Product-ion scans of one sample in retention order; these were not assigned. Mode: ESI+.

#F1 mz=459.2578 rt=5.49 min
459.260 10000 / 455.145 1300 / 437.130 1243 / 89.059 1041 / 145.099 925 / 411.173 896 / 457.304 867 / 295.213 838 / 355.283 809 / 300.270 781 / 354.174 751 / 301.214 723 / 301.981 665 / 379.083 665

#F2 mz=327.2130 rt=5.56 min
327.211 10000 / 325.197 329 / 199.042 322 / 249.040 300 / 227.088 263 / 95.014 256 / 174.980 256 / 97.064 249 / 85.067 234 / 113.094 227 / 234.102 212 / 280.007 212 / 81.068 205 / 85.937 197

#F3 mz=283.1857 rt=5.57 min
283.186 10000 / 116.069 842 / 89.058 767 / 232.118 743 / 209.099 718 / 242.097 569 / 171.077 544 / 208.853 520 / 136.083 470 / 183.111 446 / 141.088 396

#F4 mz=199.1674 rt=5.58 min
199.168 10000 / 167.079 565 / 177.109 414 / 92.058 377 / 85.100 339 / 95.085 339 / 155.143 314 / 176.993 314 / 182.950 239

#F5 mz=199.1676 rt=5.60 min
199.167 10000 / 85.100 1027 / 81.069 565 / 181.154 299 / 97.061 274 / 88.073 248 / 129.087 248 / 116.961 231 / 116.106 205

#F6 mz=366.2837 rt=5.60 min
199.168 10000 / 349.257 1241 / 200.170 1194 / 95.085 212 / 195.119 208 / 350.258 195 / 327.204 182 / 133.088 148 / 177.111 139 / 85.100 122 / 89.962 109

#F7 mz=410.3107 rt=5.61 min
199.168 10000 / 200.172 1224 / 393.282 1074 / 394.286 228 / 410.306 157 / 133.085 126 / 371.158 108 / 171.140 103

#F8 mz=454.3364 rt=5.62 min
199.167 10000 / 437.307 1571 / 200.171 1364 / 454.334 798 / 438.310 478 / 133.084 267 / 171.134 146 / 89.058 102

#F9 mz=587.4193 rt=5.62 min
199.168 10000 / 569.389 2151 / 587.419 1841 / 200.171 1196 / 570.389 519 / 133.084 491 / 89.058 471 / 177.111 191 / 331.245 165 / 571.391 110 / 201.173 102

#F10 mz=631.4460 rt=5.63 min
199.168 10000 / 631.445 1383 / 200.171 1361 / 613.414 1312 / 133.085 525 / 89.058 436 / 614.418 406 / 177.110 278 / 331.246 121

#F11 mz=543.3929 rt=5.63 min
199.167 10000 / 525.363 1649 / 200.171 1176 / 543.392 869 / 526.365 503 / 133.084 399 / 89.058 385 / 177.110 179 / 201.175 164 / 331.244 108

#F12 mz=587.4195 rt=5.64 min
199.168 10000 / 569.389 2394 / 587.419 2068 / 200.171 1174 / 570.393 722 / 133.085 518 / 89.058 384 / 177.110 253 / 331.249 146 / 571.397 118 / 221.136 110 / 201.175 108

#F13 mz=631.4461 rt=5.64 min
199.168 10000 / 631.446 1523 / 613.414 1259 / 200.171 1201 / 133.083 587 / 89.058 512 / 614.420 427 / 177.111 246 / 463.252 114 / 201.176 102

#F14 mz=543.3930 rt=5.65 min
199.167 10000 / 525.362 1771 / 200.171 1283 / 543.393 824 / 526.367 591 / 89.058 390 / 133.084 365 / 177.110 224 / 331.247 130 / 527.370 114

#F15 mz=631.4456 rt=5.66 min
199.167 10000 / 631.446 1777 / 613.415 1223 / 200.171 1031 / 133.084 507 / 89.058 474 / 614.419 365 / 177.111 200 / 201.174 119 / 615.426 114 / 331.249 105

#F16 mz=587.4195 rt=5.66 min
199.168 10000 / 569.390 1625 / 587.420 1229 / 200.171 1140 / 133.084 597 / 570.393 397 / 89.058 375 / 177.110 191 / 571.396 151 / 201.171 124 / 331.245 121

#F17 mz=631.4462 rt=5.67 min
199.167 10000 / 631.444 1650 / 200.171 1359 / 613.416 1183 / 133.084 627 / 614.419 526 / 89.058 488 / 177.111 191 / 201.176 120 / 463.253 116 / 243.192 115

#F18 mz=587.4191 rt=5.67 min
199.168 10000 / 569.389 1533 / 200.171 1310 / 587.421 1188 / 89.058 536 / 133.084 503 / 570.394 497 / 177.109 167 / 201.175 108 / 243.196 104

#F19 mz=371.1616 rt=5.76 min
371.164 10000 / 328.224 1002 / 79.052 964 / 155.097 586 / 328.194 567 / 347.217 510 / 292.162 492 / 134.059 435 / 326.011 416 / 335.220 397 / 186.025 378 / 328.856 359 / 353.245 359 / 315.803 302

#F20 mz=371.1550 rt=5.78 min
371.159 10000 / 346.208 990 / 231.176 701 / 369.274 701 / 135.109 660 / 95.082 598 / 203.175 557 / 268.249 536 / 175.047 515 / 137.129 495 / 257.135 453 / 109.100 433 / 205.105 433 / 251.196 433

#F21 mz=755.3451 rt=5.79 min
755.350 10000 / 753.366 7969 / 695.317 2174 / 635.305 2112 / 695.350 1987 / 693.352 1636 / 694.348 1345 / 331.686 1056 / 95.082 1014 / 131.090 1014 / 751.423 994 / 753.470 994 / 254.214 952 / 573.292 952

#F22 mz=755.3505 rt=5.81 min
755.356 10000 / 753.362 9053 / 695.328 5688 / 693.342 4036 / 133.085 2446 / 313.222 2172 / 575.280 2080 / 753.496 1774 / 635.293 1652 / 395.221 1621 / 514.284 1621 / 696.322 1530 / 453.225 1467 / 751.406 1467

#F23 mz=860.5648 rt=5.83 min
171.138 10000 / 215.125 4919 / 860.555 3994 / 87.042 1757 / 856.574 1693 / 497.713 1630 / 133.084 1501 / 227.061 1310 / 281.252 1310 / 723.377 1278 / 167.980 1182 / 239.121 1182 / 746.097 1150 / 858.570 1150

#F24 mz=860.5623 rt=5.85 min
860.559 10000 / 171.136 5186 / 215.126 3433 / 858.579 1558 / 526.254 1164 / 857.534 1105 / 519.314 1085 / 323.265 1025 / 781.528 1025 / 197.110 986 / 159.067 966 / 281.246 908 / 347.208 887 / 89.063 868

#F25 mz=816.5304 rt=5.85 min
171.136 10000 / 215.125 5273 / 476.274 2886 / 172.141 2195 / 325.278 1327 / 433.217 991 / 216.128 938 / 309.185 850 / 459.122 814 / 127.113 743 / 179.107 743 / 281.194 743 / 281.249 743 / 491.184 708

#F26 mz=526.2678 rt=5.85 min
526.271 10000 / 405.221 7355 / 465.246 7355 / 523.285 6722 / 345.202 2248 / 524.286 1990 / 463.265 1967 / 133.097 1944 / 403.239 1897 / 406.227 1756 / 466.250 1733 / 147.117 1522 / 119.082 1499 / 199.165 1289

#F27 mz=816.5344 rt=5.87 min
816.534 10000 / 171.137 7935 / 215.128 3484 / 281.244 1710 / 476.280 1565 / 433.236 1484 / 199.131 1339 / 297.244 1306 / 813.377 1306 / 477.277 936 / 227.194 806 / 285.176 710 / 131.071 693 / 303.177 661

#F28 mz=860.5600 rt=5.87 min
171.135 10000 / 860.560 6416 / 215.127 5059 / 857.529 1114 / 303.179 1089 / 385.174 992 / 437.203 920 / 797.559 872 / 325.201 823 / 217.134 799 / 743.065 775 / 820.657 775 / 722.909 751 / 828.556 751

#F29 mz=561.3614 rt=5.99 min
561.359 10000 / 559.383 1378 / 558.339 1188 / 177.111 1045 / 89.058 748 / 160.050 748 / 512.317 713 / 152.051 522 / 419.741 463 / 424.249 416 / 417.189 392 / 417.750 392 / 144.092 380 / 155.093 380

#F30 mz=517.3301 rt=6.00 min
517.330 10000 / 175.146 1577 / 515.360 1306 / 454.179 1261 / 87.043 1126 / 419.957 1014 / 261.223 969 / 381.263 901 / 441.310 878 / 103.034 856 / 441.269 856 / 449.190 856 / 443.251 833 / 327.228 811

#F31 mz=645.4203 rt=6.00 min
645.416 10000 / 89.058 2394 / 213.187 2097 / 628.425 1331 / 627.438 1064 / 281.241 939 / 634.034 923 / 643.144 908 / 133.078 798 / 643.405 798 / 423.202 751 / 556.710 751 / 227.201 720 / 598.418 720

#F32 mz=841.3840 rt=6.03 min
841.389 10000 / 839.410 6318 / 781.350 3052 / 721.349 1588 / 782.364 1282 / 129.068 1137 / 837.433 1065 / 199.102 1011 / 539.302 975 / 223.148 956 / 601.298 939 / 340.232 903 / 339.227 867 / 145.099 812

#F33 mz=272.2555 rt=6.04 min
272.257 10000 / 230.247 5791 / 212.235 2010 / 231.253 1984 / 254.246 1849 / 213.116 858 / 117.053 778 / 113.095 724 / 242.108 536 / 254.221 482

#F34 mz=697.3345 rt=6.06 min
695.359 10000 / 637.325 2408 / 635.339 1778 / 171.135 1262 / 517.276 1243 / 636.355 1166 / 105.069 1128 / 576.320 1051 / 395.255 1013 / 397.228 956 / 653.833 937 / 199.120 918 / 449.387 918 / 297.241 899

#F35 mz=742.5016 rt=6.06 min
385.179 10000 / 171.133 5630 / 229.141 3577 / 742.495 3376 / 185.116 2847 / 87.043 2517 / 739.977 2152 / 740.481 1821 / 199.164 1788 / 227.201 1788 / 297.242 1722 / 273.173 1423 / 739.381 1357 / 325.256 1292

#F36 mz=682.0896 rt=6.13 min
680.427 10000 / 679.423 7778 / 682.087 6865 / 133.083 5781 / 89.057 5269 / 680.105 5127 / 291.231 4644 / 177.110 3875 / 166.092 3533 / 247.206 3447 / 385.180 3333 / 117.090 3049 / 407.204 2878 / 675.100 2734

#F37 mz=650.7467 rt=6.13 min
89.059 10000 / 133.083 6714 / 177.111 3950 / 650.740 3501 / 227.201 2937 / 85.099 1852 / 199.129 1809 / 210.116 1794 / 291.231 1737 / 221.133 1562 / 451.232 1562 / 229.142 1520 / 232.126 1490 / 407.201 1418

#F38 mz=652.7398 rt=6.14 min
652.737 10000 / 133.085 7490 / 89.058 6997 / 651.080 5229 / 650.743 4651 / 645.401 4192 / 177.110 3833 / 247.203 3025 / 645.073 3025 / 291.232 2783 / 221.135 2676 / 647.399 2303 / 85.099 2052 / 232.128 2030

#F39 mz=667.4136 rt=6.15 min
133.085 10000 / 89.058 8047 / 665.427 6128 / 667.410 5776 / 177.110 4692 / 247.206 4661 / 665.757 3904 / 660.078 3354 / 291.224 3113 / 243.150 2871 / 165.087 2194 / 166.089 2017 / 117.090 1838 / 85.099 1823

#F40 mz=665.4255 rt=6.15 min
133.084 10000 / 89.058 6528 / 121.063 5376 / 177.111 5288 / 665.428 5200 / 247.202 3706 / 102.067 2751 / 660.078 2751 / 221.135 2734 / 80.054 2698 / 210.117 2590 / 144.078 2428 / 87.041 2356 / 663.777 2338

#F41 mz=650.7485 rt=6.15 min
133.083 10000 / 177.111 6633 / 89.058 5977 / 650.751 4150 / 291.231 3295 / 221.136 3152 / 227.203 3039 / 121.062 2967 / 649.103 2867 / 645.742 2824 / 643.420 2740 / 155.095 2454 / 451.227 2397 / 87.042 2354

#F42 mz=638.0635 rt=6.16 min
133.084 10000 / 636.070 7378 / 638.059 6812 / 89.058 6611 / 636.407 6094 / 177.111 5215 / 221.138 3118 / 635.404 3066 / 247.204 2935 / 227.201 2803 / 166.088 2419 / 85.100 2323 / 291.230 2184 / 630.726 2026

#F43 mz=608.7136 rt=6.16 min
89.058 10000 / 133.083 7788 / 177.109 6685 / 608.707 5845 / 606.724 5205 / 227.199 3953 / 607.052 3530 / 247.204 3088 / 601.045 2981 / 407.204 2937 / 221.136 2808 / 144.075 2537 / 602.696 2517 / 451.230 2386

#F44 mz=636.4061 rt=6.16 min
89.058 10000 / 133.085 9536 / 177.109 7104 / 636.410 6196 / 221.137 4458 / 121.063 2991 / 630.732 2467 / 633.389 2229 / 247.209 2217 / 451.231 2181 / 165.092 1967 / 630.403 1967 / 87.042 1919 / 227.197 1824

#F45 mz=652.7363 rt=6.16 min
133.085 10000 / 89.058 9229 / 652.733 7944 / 651.082 7056 / 177.111 6416 / 650.756 5718 / 227.199 4773 / 291.231 4226 / 407.205 4038 / 247.203 3228 / 85.099 2925 / 166.089 2585 / 87.042 2510 / 276.155 2245

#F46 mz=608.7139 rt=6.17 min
89.058 10000 / 133.084 8525 / 608.705 6982 / 606.724 5220 / 177.110 4282 / 607.058 3281 / 227.198 3140 / 247.205 2610 / 221.138 2532 / 166.089 2328 / 601.376 2316 / 291.228 2255 / 85.100 2224 / 121.062 2076

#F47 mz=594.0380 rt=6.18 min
133.084 10000 / 89.058 9722 / 177.110 6528 / 594.033 5747 / 227.200 4922 / 592.376 4092 / 85.099 3491 / 144.075 3403 / 592.044 3245 / 188.102 3115 / 291.230 3115 / 221.138 3105 / 407.203 2515 / 451.226 2446

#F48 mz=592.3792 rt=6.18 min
89.058 10000 / 177.110 5698 / 133.083 5317 / 227.200 3730 / 85.099 3267 / 592.375 3032 / 291.231 2493 / 221.135 2462 / 188.102 2250 / 127.146 2181 / 87.042 2113 / 121.063 1923 / 247.204 1892 / 589.353 1793

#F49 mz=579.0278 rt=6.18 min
89.059 10000 / 133.084 7920 / 177.111 6455 / 227.199 4990 / 407.205 2910 / 85.100 2856 / 221.135 2045 / 571.695 1902 / 121.062 1813 / 247.204 1777 / 254.141 1660 / 102.067 1616 / 165.092 1589 / 166.089 1589

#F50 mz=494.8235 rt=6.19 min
227.199 10000 / 228.203 1405 / 133.084 1003 / 89.058 959 / 177.111 630 / 494.824 582 / 486.311 516 / 183.173 339 / 486.814 315 / 301.201 222 / 175.094 203 / 229.206 201 / 483.838 200 / 221.135 194

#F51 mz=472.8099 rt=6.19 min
227.198 10000 / 228.201 1246 / 89.058 1197 / 133.084 995 / 177.110 958 / 183.172 468 / 144.074 335 / 221.136 308 / 464.300 291 / 464.799 240 / 188.103 235 / 462.324 201 / 166.090 179 / 155.098 167

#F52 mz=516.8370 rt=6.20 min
227.198 10000 / 228.202 1643 / 89.058 1486 / 133.084 1177 / 177.109 919 / 516.834 779 / 121.062 704 / 188.103 558 / 102.067 547 / 291.230 521 / 87.043 503 / 508.321 427 / 232.127 383 / 508.833 376

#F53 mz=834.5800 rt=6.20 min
227.199 10000 / 834.581 4763 / 228.202 1604 / 133.084 822 / 89.058 622 / 177.110 407 / 817.561 337 / 832.547 299 / 833.056 204 / 229.206 192 / 818.558 170 / 87.042 156 / 271.227 129 / 221.137 100

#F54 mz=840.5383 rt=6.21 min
840.539 10000 / 227.198 546 / 838.006 444 / 837.500 425 / 228.202 371 / 836.587 323 / 639.356 237 / 838.506 222 / 837.592 169 / 89.057 143 / 229.204 119

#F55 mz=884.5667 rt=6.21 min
884.566 10000 / 227.199 953 / 880.612 573 / 228.202 520 / 683.380 265 / 882.032 262 / 881.610 251 / 881.533 243 / 882.540 197 / 229.207 186

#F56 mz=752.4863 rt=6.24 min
752.487 10000 / 227.199 272 / 551.303 243 / 228.202 193 / 748.534 171 / 749.961 165

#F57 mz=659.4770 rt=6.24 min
227.199 10000 / 659.478 1863 / 228.202 1394 / 641.448 1057 / 133.084 561 / 89.058 545 / 642.452 395 / 177.111 262 / 463.251 139 / 229.204 130 / 359.276 108

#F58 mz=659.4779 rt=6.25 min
227.199 10000 / 659.478 2649 / 641.448 1483 / 228.202 1471 / 133.084 639 / 89.058 515 / 642.450 512 / 177.111 236 / 221.136 149 / 229.204 127 / 463.250 110 / 643.450 105 / 359.280 104

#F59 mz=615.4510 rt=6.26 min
227.199 10000 / 228.202 1490 / 615.451 1328 / 597.420 1205 / 133.084 455 / 89.058 424 / 598.425 395 / 177.110 222 / 229.206 150

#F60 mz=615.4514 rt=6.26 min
227.199 10000 / 615.451 2147 / 597.421 1814 / 228.203 1484 / 598.424 676 / 133.084 549 / 89.058 440 / 177.110 273 / 229.205 152 / 599.428 128 / 359.278 106

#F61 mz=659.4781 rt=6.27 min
227.199 10000 / 659.478 2045 / 228.203 1523 / 641.449 1148 / 133.084 550 / 89.058 490 / 642.451 428 / 177.111 228 / 229.206 153 / 463.254 138 / 271.225 101

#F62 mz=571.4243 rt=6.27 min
227.199 10000 / 553.394 1667 / 228.202 1511 / 571.423 1067 / 554.398 490 / 133.084 422 / 89.058 329 / 177.110 193 / 229.205 148 / 555.399 109

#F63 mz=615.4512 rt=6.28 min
227.199 10000 / 615.451 2186 / 597.421 1906 / 228.202 1571 / 598.425 632 / 133.084 511 / 89.058 432 / 177.110 267 / 229.206 144 / 599.427 144 / 553.396 122 / 419.225 115 / 359.279 102

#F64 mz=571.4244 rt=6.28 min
227.199 10000 / 228.202 1602 / 553.395 1575 / 571.426 977 / 554.397 480 / 133.084 429 / 89.058 360 / 177.110 183 / 229.205 169 / 555.400 102

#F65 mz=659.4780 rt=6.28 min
227.199 10000 / 659.477 1821 / 228.202 1410 / 641.449 1096 / 133.084 503 / 89.058 490 / 642.451 381 / 177.110 240 / 229.205 157 / 597.421 145 / 463.251 130 / 271.225 104

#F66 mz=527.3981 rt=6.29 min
227.199 10000 / 509.369 1583 / 228.202 1531 / 527.398 529 / 510.370 439 / 133.084 353 / 89.058 250 / 177.110 202 / 229.205 159

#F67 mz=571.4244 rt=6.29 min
227.199 10000 / 553.394 2222 / 228.202 1497 / 571.424 1392 / 554.398 643 / 133.084 410 / 89.058 332 / 177.110 249 / 229.205 143 / 555.402 123 / 359.279 110

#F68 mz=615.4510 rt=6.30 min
227.199 10000 / 228.202 1506 / 615.450 1479 / 597.421 1223 / 133.084 504 / 89.058 444 / 598.425 428 / 177.111 212 / 229.205 163 / 599.423 104

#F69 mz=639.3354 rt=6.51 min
639.339 10000 / 637.354 3069 / 579.317 2886 / 519.291 1421 / 339.229 1267 / 227.198 1179 / 577.337 1091 / 399.251 813 / 89.058 696 / 459.266 637 / 133.085 564 / 296.182 505 / 177.110 491 / 517.316 476

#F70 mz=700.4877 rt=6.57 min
171.136 10000 / 700.490 9814 / 143.105 8193 / 241.217 4553 / 697.380 4531 / 133.083 2932 / 697.440 2578 / 227.200 2515 / 698.448 2245 / 698.403 1726 / 479.255 1600 / 327.287 1497 / 283.245 1434 / 637.346 1414

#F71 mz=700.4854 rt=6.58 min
143.103 10000 / 700.488 8525 / 697.380 7856 / 171.137 7329 / 227.199 4539 / 697.442 3340 / 241.214 2903 / 698.381 2788 / 172.140 2258 / 697.941 2004 / 698.424 1981 / 577.329 1958 / 698.464 1913 / 133.085 1544

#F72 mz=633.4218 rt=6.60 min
633.421 10000 / 631.404 3230 / 630.427 2959 / 557.329 1281 / 133.083 1266 / 631.888 1266 / 257.221 1110 / 227.196 981 / 558.333 839 / 631.351 825 / 171.137 782 / 177.103 768 / 89.057 740 / 187.145 740

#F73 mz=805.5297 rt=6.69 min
805.529 10000 / 801.575 908 / 89.058 640 / 325.269 505 / 571.335 356 / 803.512 356 / 326.276 348 / 133.100 305 / 802.561 276 / 255.236 255 / 309.265 246 / 227.199 237 / 327.272 233 / 549.342 233

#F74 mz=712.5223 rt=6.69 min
712.516 10000 / 325.273 5996 / 307.261 5522 / 227.197 2681 / 133.084 1300 / 695.502 1255 / 326.273 1105 / 177.110 1024 / 308.268 1024 / 677.489 1001 / 183.136 978 / 199.131 978 / 710.957 944 / 171.135 886

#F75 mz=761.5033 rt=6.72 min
761.503 10000 / 227.202 486 / 757.569 435 / 757.464 334 / 307.266 324 / 758.554 310 / 133.081 296 / 759.474 296 / 184.070 278 / 758.469 278 / 705.401 236 / 432.226 232 / 183.138 222 / 193.043 222

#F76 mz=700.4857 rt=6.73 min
700.488 10000 / 227.200 8594 / 697.384 1768 / 228.201 1185 / 133.084 1116 / 87.042 1061 / 698.380 692 / 89.057 678 / 697.445 623 / 325.272 479 / 85.100 473 / 327.273 452 / 485.277 418 / 697.933 418

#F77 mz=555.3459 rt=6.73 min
555.343 10000 / 255.232 8735 / 553.294 3313 / 227.198 1881 / 89.058 1547 / 133.084 1473 / 256.232 1389 / 553.369 1243 / 552.870 1202 / 544.851 992 / 221.141 898 / 253.219 888 / 544.354 857 / 177.109 794

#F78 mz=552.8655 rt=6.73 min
255.231 10000 / 227.201 2296 / 133.083 1990 / 256.234 1716 / 552.866 1627 / 544.858 798 / 89.059 773 / 551.269 652 / 333.192 612 / 231.211 524 / 550.389 508 / 199.125 500 / 275.118 500 / 494.283 492

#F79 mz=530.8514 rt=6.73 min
255.230 10000 / 529.336 2059 / 89.058 1553 / 133.084 1206 / 256.230 977 / 522.342 765 / 530.858 735 / 177.109 476 / 519.859 435 / 231.209 400 / 221.136 394 / 135.121 370 / 232.135 370 / 134.084 359

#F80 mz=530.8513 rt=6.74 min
255.230 10000 / 256.232 2104 / 529.331 1484 / 133.083 1199 / 522.339 671 / 530.855 608 / 522.843 601 / 89.056 584 / 87.041 455 / 210.115 415 / 155.095 398 / 211.208 365 / 221.141 339 / 519.865 322

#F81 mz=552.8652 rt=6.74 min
255.230 10000 / 227.200 2659 / 256.236 1295 / 89.059 1078 / 133.084 1030 / 552.870 908 / 254.143 718 / 542.386 597 / 253.214 549 / 551.260 542 / 550.326 522 / 227.157 481 / 155.096 454 / 544.855 454

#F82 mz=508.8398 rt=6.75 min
255.230 10000 / 256.234 2422 / 177.109 1093 / 227.197 779 / 133.085 752 / 507.297 742 / 89.057 619 / 211.207 496 / 508.843 416 / 87.041 331 / 144.074 331 / 501.320 325 / 254.146 315 / 500.323 299

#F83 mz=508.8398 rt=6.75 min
255.230 10000 / 256.232 1224 / 133.085 870 / 89.057 843 / 500.327 773 / 211.204 588 / 227.198 525 / 508.842 498 / 177.111 445 / 500.825 418 / 497.853 355 / 232.129 323 / 142.024 296 / 210.119 291

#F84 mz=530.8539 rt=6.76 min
255.231 10000 / 256.233 1857 / 530.857 1096 / 89.057 791 / 133.083 726 / 529.332 573 / 522.842 562 / 210.117 497 / 522.338 468 / 254.144 403 / 177.111 396 / 95.083 359 / 211.204 341 / 519.851 334

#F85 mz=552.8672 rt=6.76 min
255.230 10000 / 227.199 4263 / 552.867 1312 / 133.085 1042 / 256.232 868 / 544.350 861 / 228.203 764 / 337.232 674 / 89.057 660 / 544.852 653 / 177.115 646 / 315.210 528 / 551.314 521 / 550.341 479

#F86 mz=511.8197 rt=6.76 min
255.231 10000 / 511.820 4497 / 256.234 2109 / 133.083 969 / 89.057 925 / 177.109 722 / 166.089 584 / 95.084 499 / 508.842 478 / 254.141 422 / 142.024 418 / 227.198 410 / 500.832 389 / 500.333 377

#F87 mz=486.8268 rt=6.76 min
255.230 10000 / 256.233 1515 / 485.308 1061 / 133.084 902 / 89.059 743 / 211.206 587 / 478.312 432 / 166.092 356 / 177.109 342 / 478.813 256 / 90.061 237 / 95.086 237 / 188.103 212 / 144.077 203

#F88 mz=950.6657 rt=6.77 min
255.230 10000 / 950.664 6655 / 256.235 1458 / 133.085 764 / 89.058 601 / 177.110 289 / 933.647 182 / 257.234 173 / 947.613 149 / 934.629 142 / 299.267 130 / 727.427 123 / 284.263 115

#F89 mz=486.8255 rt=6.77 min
255.230 10000 / 256.234 1434 / 133.082 968 / 89.058 584 / 485.311 538 / 478.316 335 / 211.207 332 / 123.117 259 / 373.212 249 / 137.133 225 / 255.188 218 / 95.085 203 / 166.090 186 / 221.144 183

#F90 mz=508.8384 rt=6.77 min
255.230 10000 / 256.234 1556 / 133.085 1141 / 89.058 804 / 227.201 795 / 500.325 489 / 177.110 482 / 508.840 453 / 500.825 424 / 507.298 389 / 188.099 313 / 377.214 313 / 315.222 298 / 211.206 287

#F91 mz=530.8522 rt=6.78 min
255.231 10000 / 256.236 1764 / 133.085 1100 / 529.331 1070 / 530.852 880 / 144.076 563 / 529.296 558 / 177.113 385 / 522.339 343 / 210.116 330 / 522.842 317 / 166.092 292 / 520.353 279 / 523.345 279

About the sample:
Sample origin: Homo sapiens
Acquired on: maXis impact HD
Sample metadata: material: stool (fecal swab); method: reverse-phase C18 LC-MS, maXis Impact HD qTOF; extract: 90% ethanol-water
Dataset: American Gut Phase 1 - Metabolomics
Accession: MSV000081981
